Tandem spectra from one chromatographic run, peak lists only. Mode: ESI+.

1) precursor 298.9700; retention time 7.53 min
64.9779 20
80.9479 25
82.9447 25
87.9772 134
89.0597 114
90.9766 454
95.0104 21
104.0084 145
133.0862 28
147.0143 31
147.8356 23
162.9978 999
164.0014 32
184.8888 76
190.0195 76
230.9855 31
283.1735 26

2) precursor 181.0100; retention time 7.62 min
57.9353 36
59.0609 47
97.0761 38
98.9613 82
114.9564 48
115.9641 28
116.9719 999
117.9797 24
121.0651 32
121.0760 35
122.0713 36
123.0552 28
123.0916 32
124.0870 22
125.9721 61
132.9668 24
136.0867 27
138.1024 131
139.0866 56
139.0977 72
139.9879 949
140.0817 96
140.1175 25
140.9958 214
141.0656 48
148.9617 75
164.0818 69
171.9775 53

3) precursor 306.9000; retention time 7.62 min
52.9476 26
52.9772 24
62.9422 28
64.9779 46
73.0656 25
80.9482 135
90.9767 999
124.0872 45
162.9970 32
170.0302 628
216.8999 35

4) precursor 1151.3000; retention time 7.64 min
72.9908 58
73.0473 274
91.0573 999
151.0420 66
167.0548 104
225.0431 86
285.0091 131
287.0045 110
288.0081 74
299.0613 141
299.8292 76
299.8659 69
300.0621 127
301.0591 254
355.0703 382
356.0713 296
357.0676 289
358.0654 77
359.0261 148
359.0668 82
360.0262 146
361.0262 133
431.0859 122
461.9544 83
464.5178 82
563.0130 74
585.5140 71
650.4916 82

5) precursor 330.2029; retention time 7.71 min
57.9353 90
83.0605 97
124.0869 767
125.0709 58
125.0906 45
148.0868 155
165.1135 640
166.0975 202
166.1167 51
182.8882 63
199.8908 65
204.8717 26
207.1241 999
208.1275 121
208.8831 35
217.9015 28
225.8819 30
226.8773 274
230.1397 39
244.8886 272
248.8622 30
262.8990 24
264.8730 95
265.8745 41
266.8730 497
282.8839 39
283.8857 35
284.8832 326

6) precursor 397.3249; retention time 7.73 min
321.3257 52
379.3140 999
380.3167 355
397.3244 460

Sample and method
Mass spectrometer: Q Exactive
Run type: blank
Dataset: ONR MouseStudy
Repository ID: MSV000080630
